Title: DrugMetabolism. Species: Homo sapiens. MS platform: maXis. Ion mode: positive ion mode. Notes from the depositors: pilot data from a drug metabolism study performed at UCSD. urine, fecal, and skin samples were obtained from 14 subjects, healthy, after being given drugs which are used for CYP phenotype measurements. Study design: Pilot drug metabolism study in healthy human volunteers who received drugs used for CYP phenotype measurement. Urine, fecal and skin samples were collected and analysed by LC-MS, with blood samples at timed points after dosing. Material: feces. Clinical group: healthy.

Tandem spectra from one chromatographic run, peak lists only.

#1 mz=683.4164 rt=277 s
  683.408[100]
  681.432[7]
  680.928[8]
  680.395[2]
  673.427[1]
  672.428[2]
  495.253[1]
  451.229[1]
  366.140[5]
  365.135[7]
  338.108[1]
  337.104[2]
  291.235[3]
  265.164[1]
  247.206[2]
  243.152[1]
  221.138[3]
  210.116[1]
  209.120[1]
  199.126[3]
  177.111[6]
  175.097[1]
  168.109[1]
  155.099[1]
  146.093[1]
  133.084[7]
  89.056[4]
  87.041[1]

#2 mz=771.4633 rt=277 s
  771.461[100]
  769.485[11]
  768.983[17]
  768.452[3]
  767.511[1]
  760.458[3]
  705.935[2]
  705.398[2]
  625.358[2]
  451.242[1]
  433.046[1]
  427.105[2]
  407.214[2]
  320.194[1]
  317.246[1]
  291.231[3]
  287.178[1]
  226.113[1]
  221.138[2]
  199.126[1]
  177.112[2]
  166.088[1]
  155.097[1]
  149.095[1]
  144.073[4]
  133.087[3]
  127.146[2]
  89.058[2]

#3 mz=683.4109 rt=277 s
  683.407[100]
  681.432[12]
  680.930[14]
  680.400[2]
  673.424[1]
  672.922[1]
  672.416[1]
  620.369[1]
  366.139[5]
  365.139[4]
  338.107[1]
  337.104[2]
  291.233[2]
  265.168[2]
  247.207[1]
  243.153[2]
  221.139[3]
  209.117[1]
  199.123[2]
  188.102[1]
  177.112[4]
  166.089[1]
  165.086[1]
  155.101[1]
  133.084[4]
  89.056[4]
  87.038[1]
  85.097[1]

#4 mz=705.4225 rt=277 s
  705.421[100]
  703.446[7]
  702.940[9]
  702.413[3]
  694.926[1]
  694.427[2]
  407.204[1]
  367.145[2]
  366.141[16]
  365.137[90]
  291.231[1]
  265.166[1]
  247.209[2]
  221.134[2]
  199.126[1]
  177.113[4]
  166.090[1]
  165.090[1]
  144.075[1]
  133.085[3]
  89.054[3]

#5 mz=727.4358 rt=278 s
  727.435[100]
  725.460[14]
  725.327[1]
  724.954[18]
  724.774[1]
  724.480[1]
  717.447[1]
  716.944[1]
  694.937[1]
  694.901[1]
  639.356[1]
  451.234[2]
  291.233[2]
  247.205[1]
  243.153[1]
  221.135[2]
  210.115[1]
  199.128[2]
  189.099[1]
  188.103[2]
  177.110[3]
  166.088[2]
  165.090[2]
  144.077[1]
  134.086[1]
  133.083[3]
  89.057[2]
  87.040[1]

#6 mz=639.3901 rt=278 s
  639.382[100]
  637.408[7]
  636.904[5]
  636.373[2]
  628.889[1]
  628.393[2]
  576.332[1]
  339.160[1]
  309.192[1]
  291.232[2]
  265.164[1]
  247.206[2]
  243.152[2]
  221.138[3]
  199.126[2]
  188.105[1]
  177.112[4]
  166.089[1]
  165.090[1]
  155.100[1]
  146.093[1]
  144.077[1]
  133.084[6]
  127.147[1]
  124.078[1]
  121.064[1]
  89.056[3]
  87.040[1]

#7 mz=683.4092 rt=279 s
  683.409[100]
  681.431[8]
  680.935[8]
  673.420[1]
  672.935[1]
  617.869[1]
  407.206[1]
  367.138[1]
  366.140[3]
  365.137[4]
  355.232[1]
  338.111[1]
  337.102[1]
  311.203[1]
  291.237[1]
  265.165[2]
  243.153[1]
  221.137[3]
  188.103[2]
  177.112[4]
  175.096[1]
  166.089[1]
  155.099[1]
  146.092[1]
  144.079[1]
  133.084[6]
  89.055[1]
  87.031[1]

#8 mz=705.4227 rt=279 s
  705.421[100]
  703.449[9]
  702.935[7]
  695.429[1]
  694.937[1]
  694.424[2]
  618.372[1]
  405.018[1]
  397.247[1]
  366.144[1]
  365.139[12]
  363.257[1]
  309.192[1]
  291.229[2]
  254.139[2]
  247.213[2]
  243.156[1]
  199.124[2]
  189.041[1]
  188.105[1]
  177.111[2]
  166.089[2]
  161.097[1]
  155.097[2]
  149.098[1]
  144.076[2]
  133.085[4]
  89.055[3]

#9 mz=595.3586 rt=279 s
  595.357[100]
  593.376[3]
  592.867[3]
  592.347[3]
  584.859[1]
  584.368[1]
  451.232[1]
  304.178[1]
  303.169[1]
  302.159[2]
  301.156[1]
  291.232[2]
  247.208[1]
  243.153[1]
  221.140[1]
  199.126[1]
  188.104[1]
  180.101[1]
  177.113[2]
  166.089[1]
  165.091[1]
  155.098[1]
  144.074[1]
  133.084[3]
  131.067[1]
  124.079[1]
  121.062[1]
  89.059[2]

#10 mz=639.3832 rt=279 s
  639.382[100]
  637.401[6]
  636.906[6]
  636.372[3]
  628.387[1]
  495.258[1]
  451.231[1]
  338.113[1]
  331.179[1]
  292.236[1]
  291.235[2]
  289.182[1]
  265.166[1]
  247.205[1]
  243.152[1]
  232.134[1]
  221.138[2]
  188.103[1]
  177.113[2]
  168.103[1]
  166.089[1]
  155.097[2]
  150.098[1]
  144.075[2]
  133.084[4]
  127.148[1]
  89.056[3]
  87.040[1]

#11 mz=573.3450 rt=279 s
  573.344[100]
  571.689[1]
  571.362[3]
  570.859[3]
  570.673[2]
  570.331[3]
  562.858[1]
  562.352[1]
  499.784[1]
  337.109[1]
  335.261[1]
  291.236[2]
  247.205[1]
  243.154[1]
  232.130[1]
  221.141[2]
  210.118[1]
  199.125[2]
  188.101[1]
  177.111[5]
  166.090[1]
  165.087[1]
  155.100[2]
  133.084[4]
  124.077[1]
  102.065[2]
  89.056[5]
  87.039[1]

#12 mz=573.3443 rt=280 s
  573.343[100]
  571.656[1]
  571.361[4]
  571.010[2]
  570.844[2]
  570.670[3]
  570.334[3]
  562.350[1]
  499.280[1]
  495.255[1]
  451.235[1]
  407.192[1]
  359.299[3]
  291.234[2]
  247.204[1]
  243.156[1]
  232.135[1]
  221.140[2]
  203.120[1]
  199.129[1]
  188.099[1]
  177.112[2]
  147.079[1]
  133.083[2]
  121.062[2]
  117.091[1]
  102.064[1]
  89.056[2]

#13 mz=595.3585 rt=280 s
  595.356[100]
  593.378[3]
  593.323[2]
  592.868[4]
  592.343[2]
  585.364[1]
  584.870[2]
  451.228[1]
  304.176[3]
  303.170[4]
  302.162[4]
  301.155[2]
  291.234[1]
  254.138[1]
  232.126[1]
  221.138[2]
  199.124[1]
  180.097[2]
  177.111[3]
  166.090[1]
  155.100[2]
  149.093[1]
  144.074[1]
  134.092[1]
  133.083[3]
  124.078[1]
  89.055[2]
  87.041[1]

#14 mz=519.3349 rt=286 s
  519.334[57]
  517.372[100]
  516.868[2]
  516.330[2]
  417.250[2]
  221.143[2]
  188.100[1]
  177.113[3]
  166.088[1]

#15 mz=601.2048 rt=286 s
  601.203[100]
  599.404[1]
  599.316[1]
  583.460[1]
  583.426[1]
  480.176[2]
  479.171[3]
  382.102[1]
  381.099[6]
  341.303[1]
  301.274[1]
  297.243[1]
  284.269[8]
  283.265[34]
  266.256[3]
  265.254[9]
  247.242[5]
  233.078[3]
  228.200[1]
  214.184[1]
  199.171[1]
  195.175[2]
  185.155[1]
  157.121[1]
  139.114[1]
  133.086[1]
  129.092[1]
  85.097[2]

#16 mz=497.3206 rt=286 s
  497.320[100]
  495.383[2]
  495.321[2]
  494.816[3]
  494.305[2]
  494.224[1]
  464.322[1]
  455.320[1]
  437.227[1]
  395.734[1]
  327.197[2]
  323.255[1]
  265.165[2]
  254.147[1]
  221.130[1]
  188.119[1]
  188.102[1]
  181.195[1]
  177.113[8]
  166.089[1]
  155.097[2]
  144.076[1]
  133.084[5]
  102.058[1]
  89.057[5]
  85.096[3]
  83.080[1]
  80.051[1]

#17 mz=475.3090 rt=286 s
  475.307[87]
  473.345[100]
  472.806[2]
  472.303[2]
  464.312[2]
  254.148[1]
  199.128[1]
  178.117[1]
  177.111[2]
  166.087[1]
  155.098[2]
  144.071[1]
  133.084[3]
  124.083[1]
  115.076[2]
  89.057[2]

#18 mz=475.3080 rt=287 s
  475.307[100]
  473.345[54]
  472.799[2]
  472.346[1]
  472.298[1]
  467.907[1]
  465.339[1]
  464.821[1]
  464.318[2]
  455.353[1]
  373.208[2]
  268.213[1]
  254.156[1]
  243.160[1]
  221.130[1]
  188.107[1]
  177.107[1]
  166.090[1]
  146.090[1]
  133.085[2]
  125.129[1]
  124.080[1]
  113.129[1]
  89.056[2]
  85.096[1]
  80.051[1]

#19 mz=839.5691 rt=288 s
  839.569[100]
  837.533[1]
  836.613[1]
  835.609[2]

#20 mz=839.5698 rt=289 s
  839.568[100]
  837.546[1]
  836.630[1]
  835.626[2]
  227.134[1]

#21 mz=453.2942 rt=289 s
  453.294[100]
  451.306[1]
  450.789[3]
  450.291[1]
  444.153[1]
  424.165[1]
  416.243[1]
  400.677[1]
  398.246[1]
  381.231[1]
  379.174[1]
  351.684[1]
  351.198[2]
  327.234[1]
  271.270[1]
  221.141[1]
  193.115[1]
  188.103[1]
  177.109[4]
  142.084[1]
  133.081[2]
  125.095[1]
  124.078[1]
  99.118[1]
  90.069[1]
  89.056[1]
  85.098[1]
  80.053[1]

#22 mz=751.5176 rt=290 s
  751.517[100]

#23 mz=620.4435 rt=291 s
  620.443[100]
  558.020[2]
  540.007[9]
  477.991[2]
  413.976[2]
  331.952[2]

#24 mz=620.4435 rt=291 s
  620.443[100]
  558.016[2]
  540.005[9]
  477.989[2]
  475.992[3]
  393.969[2]
  331.956[2]

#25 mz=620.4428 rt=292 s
  620.443[100]
  558.016[3]
  540.007[7]
  477.991[3]
  475.993[2]
  393.971[2]
  321.244[2]

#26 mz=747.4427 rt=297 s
  447.239[4]
  446.237[27]
  445.234[100]
  389.172[2]
  358.285[2]
  357.281[11]
  315.097[2]

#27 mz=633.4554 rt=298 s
  633.455[100]
  631.437[3]
  631.407[4]
  631.340[2]
  630.350[1]
  629.419[1]
  596.419[1]
  590.265[1]
  553.029[1]
  523.288[1]
  393.234[1]
  368.167[2]
  358.285[1]
  338.105[1]
  337.189[1]
  337.104[6]
  326.226[1]
  315.161[1]
  311.071[1]
  303.229[2]
  301.159[1]
  288.996[1]
  277.213[1]
  227.059[1]
  181.122[1]
  151.110[1]
  120.003[1]
  119.038[1]

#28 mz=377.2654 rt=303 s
  377.269[100]
  375.329[3]
  375.181[3]
  321.258[5]
  291.167[5]
  282.280[4]
  277.142[4]
  261.103[4]
  259.127[4]
  236.980[4]
  225.010[4]
  195.120[21]
  175.147[3]
  141.158[4]
  131.081[3]
  107.068[4]

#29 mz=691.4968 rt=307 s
  691.500[100]
  689.943[7]
  689.502[10]
  689.479[7]
  689.423[8]
  689.385[9]
  688.941[13]
  688.431[9]
  673.384[6]
  655.419[6]
  636.356[6]
  634.287[7]
  633.452[6]
  631.412[7]
  630.017[6]
  565.409[7]
  545.304[6]
  503.048[8]
  470.806[5]
  452.274[10]
  431.279[6]
  377.267[6]
  363.256[7]
  348.256[6]
  313.237[5]
  281.276[6]
  249.107[6]
  147.079[5]

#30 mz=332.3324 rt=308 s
  332.334[100]
  318.182[2]
  275.223[2]
  272.076[3]
  250.258[4]
  241.273[3]
  240.271[16]
  209.113[3]
  199.112[3]
  172.128[3]
  172.086[3]
  151.092[4]
  150.063[3]
  149.059[27]
  91.042[2]
  89.054[4]
